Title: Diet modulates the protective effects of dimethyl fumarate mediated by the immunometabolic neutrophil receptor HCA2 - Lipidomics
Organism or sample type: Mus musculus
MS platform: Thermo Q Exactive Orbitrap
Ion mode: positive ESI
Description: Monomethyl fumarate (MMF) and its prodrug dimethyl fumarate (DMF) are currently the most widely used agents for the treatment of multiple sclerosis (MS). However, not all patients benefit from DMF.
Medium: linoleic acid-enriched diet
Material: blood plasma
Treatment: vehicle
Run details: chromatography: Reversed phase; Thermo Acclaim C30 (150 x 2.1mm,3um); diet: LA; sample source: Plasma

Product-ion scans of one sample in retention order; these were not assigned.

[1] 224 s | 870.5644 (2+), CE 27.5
m/z	133.0863	177.1128	309.2795	311.2950
int	30	10	100	5

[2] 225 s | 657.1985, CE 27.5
m/z	557.1650	616.1788
int	12	100

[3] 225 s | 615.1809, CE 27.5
m/z	91.9519	153.0921	181.9113	406.2892	416.6997	556.1728	615.1861
int	16	4	5	5	5	22	100

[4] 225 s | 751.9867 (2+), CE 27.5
m/z	111.0442	133.0863	137.0601	177.1125	309.2796	1411.2075
int	6	47	6	9	100	4

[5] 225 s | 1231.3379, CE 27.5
m/z	91.9488	91.9550	104.1070	283.1331	293.8514	498.1507	524.1296	542.1370	555.1572	556.1561	560.1527	571.1818	579.1464	597.1537	615.1685	616.1772	962.5959
int	24	11	9	6	6	30	7	14	6	8	7	41	11	7	100	8	7

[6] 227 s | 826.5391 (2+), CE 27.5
m/z	133.0863	177.1127	309.2794	311.2951
int	29	9	100	4

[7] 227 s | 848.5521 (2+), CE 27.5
m/z	133.0862	177.1123	283.1759	309.2795
int	29	8	4	100

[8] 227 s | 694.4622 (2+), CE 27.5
m/z	102.0295	128.9627	131.0712	133.0861	177.1130	184.0747	189.9926	211.1550	226.6674	309.2793	538.6121
int	5	6	5	39	13	13	6	5	5	100	6

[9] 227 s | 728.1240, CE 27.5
m/z	89.0600	91.9476	91.9537	101.0924	133.0860	201.9785	280.1250	332.7731	493.2609	521.1412
int	44	43	100	24	35	39	28	32	28	36

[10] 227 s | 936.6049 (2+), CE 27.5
m/z	133.0861	162.8658	168.0492	175.6268	199.0289	204.9675	243.8093	263.1947	309.2796	546.3615	594.1767	656.1738	664.8677	722.6596	834.9282	1590.8949
int	41	14	14	18	17	15	16	16	100	25	26	51	28	22	24	25

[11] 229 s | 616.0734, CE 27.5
m/z	61.9067	91.9479	91.9539	557.1653
int	6	6	8	100

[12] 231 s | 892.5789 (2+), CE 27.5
m/z	123.2340	133.0864	145.8707	149.3962	169.4845	174.3199	177.1116	184.0740	185.0774	220.6034	242.7695	301.4305	309.2793	525.3791	1584.4099
int	5	32	6	5	5	6	8	100	11	8	6	7	62	14	11

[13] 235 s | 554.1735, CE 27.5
m/z	73.0792	91.9488	91.9538	104.1075	127.1608	185.0770
int	23	36	58	100	25	41

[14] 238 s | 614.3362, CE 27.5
m/z	76.0290	91.9516	95.9089	104.1072	146.9823	487.2830	540.3971	546.3522	555.1661
int	9	34	10	100	19	93	11	21	18

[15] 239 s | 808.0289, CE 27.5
m/z	89.0602	91.9487	91.9548	104.1071	219.1346	422.2423
int	78	100	87	81	40	42

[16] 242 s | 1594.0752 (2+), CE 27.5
m/z	487.2809	488.2842	538.3893	546.3548	547.3580	1069.7203	1070.7235
int	64	18	5	100	34	9	10

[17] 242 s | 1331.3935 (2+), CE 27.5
m/z	487.2809	488.2844	546.3548	547.3579	1069.7214	1070.7251
int	84	24	100	36	7	6

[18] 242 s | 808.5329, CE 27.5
m/z	89.0599	91.9512	104.1072	133.0861	182.0648	184.0741	597.6102
int	80	100	49	36	25	43	30

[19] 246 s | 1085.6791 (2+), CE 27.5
m/z	250.1744	283.4246	323.9323	487.2813	503.2542	546.3555	562.3286	578.2947	700.5956	937.0034	974.2585	1509.0886	1805.4319
int	4	4	4	100	68	57	79	9	4	5	5	5	6

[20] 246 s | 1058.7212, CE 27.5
m/z	75.9471	91.9493	104.1073	184.0745	207.7991	560.3688	616.1563	820.8115
int	14	68	100	20	19	17	18	17

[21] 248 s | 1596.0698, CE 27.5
m/z	122.7940	164.2162	199.7102	281.6682	333.0975	487.2834	488.2847	505.1262	510.0414	546.3548	1194.3350	1290.9496	1351.0369
int	15	18	23	22	24	100	66	28	30	76	45	38	35

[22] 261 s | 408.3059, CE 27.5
m/z	91.9487	91.9534	95.0185	103.1252	130.0030	154.1241	250.1784	251.8660	261.0815
int	75	100	63	58	54	65	63	64	61

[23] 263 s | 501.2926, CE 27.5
m/z	91.9515	146.9823	152.8119	314.9812	355.3216	501.2942
int	54	46	16	19	20	100

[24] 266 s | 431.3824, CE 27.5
m/z	51.7468	58.8322	77.6211	91.3084	91.9499
int	20	26	25	24	100

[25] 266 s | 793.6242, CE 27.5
m/z	68.0386	81.0188	89.0600	91.9493	94.0265	102.9743	125.9277	133.0860	150.0896	170.1871	221.1762	250.1785	266.1738	415.7375	587.1108
int	18	84	50	57	22	21	20	34	28	22	41	100	23	23	23

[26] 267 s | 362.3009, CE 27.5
m/z	75.0583	85.9533	91.9518	173.8118	194.1006	203.9351	297.1131	362.3036
int	1	2	4	2	2	1	2	100

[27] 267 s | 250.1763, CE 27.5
m/z	52.9188	80.9242	90.9686	213.8735	250.1784
int	1	1	1	1	100

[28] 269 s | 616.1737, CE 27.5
m/z	82.0524	88.1229	91.9491	91.9541	557.1644	616.1789
int	6	5	13	7	33	100

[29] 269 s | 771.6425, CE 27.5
m/z	64.0917	89.0603	91.9486	250.7617	603.6667
int	36	87	100	46	50

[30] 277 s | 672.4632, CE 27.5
m/z	62.0605	79.1036	91.9499	91.9549	98.0856	103.0559	193.0378	219.1755	313.2740	521.7454	672.4684
int	2	2	6	2	2	2	2	7	16	2	100

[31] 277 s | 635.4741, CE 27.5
m/z	91.9524	184.0740
int	7	100

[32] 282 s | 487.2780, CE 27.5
m/z	91.9517	126.0799	146.9820	307.9642	341.3056	346.3321	384.8533	422.8617	439.6610	487.2809
int	31	6	43	10	26	10	8	8	9	100

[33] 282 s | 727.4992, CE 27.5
m/z	91.9508	346.3369	448.2822	466.2932	509.3345
int	9	5	19	100	17

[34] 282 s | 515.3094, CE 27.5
m/z	53.0014	64.0296	75.9438	91.9499	91.9551	146.9821	362.4102	369.3362	470.1002	515.3110
int	13	14	14	37	19	100	17	46	18	62

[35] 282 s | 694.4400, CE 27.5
m/z	91.9510	118.1193	120.9671	180.0754	184.0741	236.1624	415.2229	433.2341	476.2764	531.6982	563.9617
int	23	9	10	7	35	8	24	100	14	9	8

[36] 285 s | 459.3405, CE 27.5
m/z	51.0378	91.9531	133.0596	146.9825	255.2822	459.3427
int	3	16	4	8	4	100

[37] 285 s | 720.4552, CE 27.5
m/z	51.0273	91.9480	91.9536	104.1074	184.0742	219.1755	339.2912	441.2383	459.2497	502.2939
int	6	5	10	5	18	5	10	23	100	15

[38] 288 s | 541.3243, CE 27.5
m/z	90.9770	91.9487	91.9539	146.9823	348.0594	367.3159	541.3250
int	28	44	45	40	28	30	100

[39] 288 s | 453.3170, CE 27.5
m/z	91.1155	91.9505	108.0299	188.1439	372.0884	383.1835	453.3195
int	5	8	5	5	5	6	100

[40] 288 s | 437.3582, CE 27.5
m/z	52.0716	91.9488	91.9551	266.8121	315.9976	354.7792	437.3611
int	3	11	5	4	3	3	100

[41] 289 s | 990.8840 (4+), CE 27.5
m/z	296.1248	307.2660	309.2807	310.2822	366.5155	539.0085	539.0859	645.4241	982.1588	1886.8851
int	13	16	100	18	15	18	15	18	17	22

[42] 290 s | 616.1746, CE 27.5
m/z	70.9650	86.0969	91.9531	104.1073	414.7235	441.0667	467.4554	511.9231	557.1647	575.5308	616.1771
int	8	8	28	32	10	11	9	10	27	9	100

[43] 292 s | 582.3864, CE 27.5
m/z	63.0282	89.0297	91.9514	146.9821	211.9992	458.3976	512.0330
int	12	15	57	41	16	100	18

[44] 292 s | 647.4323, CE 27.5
m/z	86.0967	91.9517	146.9824	147.9863	148.9864	153.8525	184.0741	185.0774	186.0784	441.3867	442.3884	463.3678	464.3720	588.3594
int	13	11	20	4	7	5	100	30	15	5	6	4	4	5

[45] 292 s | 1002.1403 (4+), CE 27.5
m/z	307.2638	309.2795	310.2857	354.3202	508.5244	570.7909
int	20	100	21	18	37	19

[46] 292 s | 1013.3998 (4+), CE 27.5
m/z	307.2672	309.2789	310.2825	470.2625	1507.7183	1547.7870	1970.5393	2357.6003	2371.6211	3077.5322
int	20	100	30	28	32	31	31	30	35	34

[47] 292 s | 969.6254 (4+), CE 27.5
m/z	283.2641	304.2960	307.2639	309.2784	310.2832	420.4812	703.6708	729.4840	802.9738	3260.6213
int	20	17	18	100	22	17	20	20	21	26

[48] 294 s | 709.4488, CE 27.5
m/z	86.0969	91.9521	347.6765	367.9026	420.7314	458.3981	535.5999	557.8062	582.3890	641.4666
int	23	33	15	15	18	100	19	17	63	24

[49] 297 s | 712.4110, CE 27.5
m/z	76.9358	79.8855	86.0967	91.9527	95.9913	146.9823	439.3783	461.3614	585.3532	644.4276
int	12	11	27	25	12	100	20	56	43	37

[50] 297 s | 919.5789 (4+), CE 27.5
m/z	296.5190	309.2794	310.2847	321.3534	378.8461	508.5009	699.5200	763.6376	1594.1621	1677.5710	1844.1036	2182.4802
int	16	100	28	15	18	27	23	20	25	26	22	26

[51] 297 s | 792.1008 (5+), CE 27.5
m/z	283.2642	284.3598	309.2802	352.5313	403.0061	411.0214	553.4988	680.3934	770.0847	1280.6473	2714.7988
int	26	18	100	20	22	24	20	22	23	28	35

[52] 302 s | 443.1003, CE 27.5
m/z	53.0344	91.9509	198.0861	231.2239	443.1038
int	2	7	2	2	100

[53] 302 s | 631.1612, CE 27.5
m/z	56.9168	71.9253	91.9489	142.9389	164.9210	262.8887	319.9403	339.8434	352.7957	508.4842	508.6706	526.9561	544.1543	585.9732	601.1215	603.1722	631.1685
int	9	11	46	39	70	33	13	12	13	19	17	16	15	14	13	87	100

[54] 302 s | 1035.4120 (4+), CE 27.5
m/z	309.2109	309.2783	310.2848	508.5630	661.2790	1116.5604	1271.4985	4097.4043
int	19	100	18	36	20	23	24	34

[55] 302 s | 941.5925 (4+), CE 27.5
m/z	283.2639	309.2801	310.2828	362.3592	376.9859	428.4708	508.6089	666.3093	908.7852	1529.9771	1825.8959
int	14	100	18	11	11	10	14	11	13	14	14

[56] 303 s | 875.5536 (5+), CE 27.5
m/z	309.2794	310.2829	478.4709	508.5751	584.0342	620.7877	625.6617	743.5768	886.4214	966.6427	1167.8855	1220.3320	1987.5347	3085.6858	3463.7751
int	100	16	13	15	16	14	15	15	13	14	13	16	17	18	18

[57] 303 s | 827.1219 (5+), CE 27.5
m/z	283.2638	307.2632	309.2798	310.2831	381.3691	390.3815	1618.2133	2113.0515	2948.7734
int	14	12	100	28	10	9	12	14	17

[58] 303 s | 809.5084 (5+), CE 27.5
m/z	291.7476	309.2785	464.8460	508.6144	2075.0569	2237.5591
int	19	100	22	30	28	29

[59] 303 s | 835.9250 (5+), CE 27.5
m/z	309.2784	310.2851	312.3668	349.6842	960.2238	1127.4440
int	100	23	16	14	18	22

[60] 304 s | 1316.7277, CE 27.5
m/z	91.9531	94.9733	105.0178	126.0548	138.0551	144.1774	186.0770	204.0875	264.2684	363.9775	464.4460	556.1292	573.8521
int	94	16	16	24	18	18	64	100	48	17	26	18	18

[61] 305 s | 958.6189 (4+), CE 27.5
m/z	272.8594	283.1753	292.9270	307.2647	309.2795	310.2846	483.5211	618.4433	618.5554	751.9164	2735.8057	2876.5083
int	6	7	6	11	100	15	8	8	8	9	10	11

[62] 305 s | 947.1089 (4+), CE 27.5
m/z	307.2631	309.2793	310.2819	335.2535	361.6924	484.4211	508.5599	594.0494	655.7155	1307.6886	1694.2173	2578.0767	3374.7605
int	11	100	15	10	11	10	16	11	11	14	16	16	15

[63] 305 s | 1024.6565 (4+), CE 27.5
m/z	307.2667	309.2800	310.2842	369.2800	409.6297	544.5795	603.6578	1018.4371	1311.5671	1384.0317	1688.3538	1744.6938	2582.8076	3001.3420
int	11	100	29	12	12	13	14	14	18	14	17	18	19	22

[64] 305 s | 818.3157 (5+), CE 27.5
m/z	309.2465	309.2790	316.9641	350.3920	508.5911	628.1443	635.4714	981.1910	1866.2856	3090.5747	3149.3271	3247.7563
int	16	100	14	15	16	17	18	20	22	23	26	24

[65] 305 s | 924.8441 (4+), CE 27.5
m/z	262.6935	309.2805	310.2834	413.7192	458.2809	508.5481	509.0338	1238.4519	3117.1990
int	11	100	25	14	13	21	14	19	21

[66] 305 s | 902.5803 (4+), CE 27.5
m/z	251.6072	309.2801	310.2821	331.5747	479.7025	548.3713	636.7819	639.3853	690.8293	1801.1399
int	13	100	27	14	14	15	17	17	19	20

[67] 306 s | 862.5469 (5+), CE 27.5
m/z	309.2793	725.8113	785.8691	855.8979	862.5546	1040.1162	1921.1597	3188.6262	3782.2678
int	84	10	12	11	100	13	12	13	12

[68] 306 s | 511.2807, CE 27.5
m/z	91.9529	104.1081	142.9389	215.9323	229.0780	254.0284	391.0873	404.4158
int	11	5	100	6	6	5	5	6

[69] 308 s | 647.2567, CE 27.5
m/z	91.9482	142.9390	164.9210	184.0738	185.0776	232.9087
int	5	26	100	30	8	40

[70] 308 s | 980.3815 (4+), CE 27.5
m/z	307.2647	309.2787	310.2841	312.1476	367.1087	508.4612	526.6137	615.5845	660.7374	2712.5630	3438.7178
int	11	100	11	8	8	18	9	9	12	14	14

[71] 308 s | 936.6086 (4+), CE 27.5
m/z	309.2797	310.2828	432.7212	895.7432	1741.9036	2919.2170
int	100	16	7	10	11	11

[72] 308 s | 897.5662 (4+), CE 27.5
m/z	268.1524	283.2652	299.2016	309.2792	310.2834	382.3230	497.1051	543.9377	614.0175	1651.5131	1798.7653	1954.8988	2118.4443	2119.2263	3453.7366
int	10	11	10	100	12	10	12	12	11	14	14	17	15	16	20

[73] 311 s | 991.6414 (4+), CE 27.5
m/z	307.2618	309.2793	310.2837	353.0584	357.6765	371.2304	453.4643	568.1863	905.6243	1216.3518	1237.3649	2526.1194	3668.4409
int	15	100	23	8	8	10	8	9	11	12	12	15	14

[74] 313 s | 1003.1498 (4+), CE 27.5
m/z	309.2791	310.2828	327.2043	397.7268	405.7161	496.1694	498.8448	511.1198	637.8483	697.7204	1026.8599	1716.7303	3194.4651
int	100	18	9	8	8	7	8	11	9	10	12	10	12
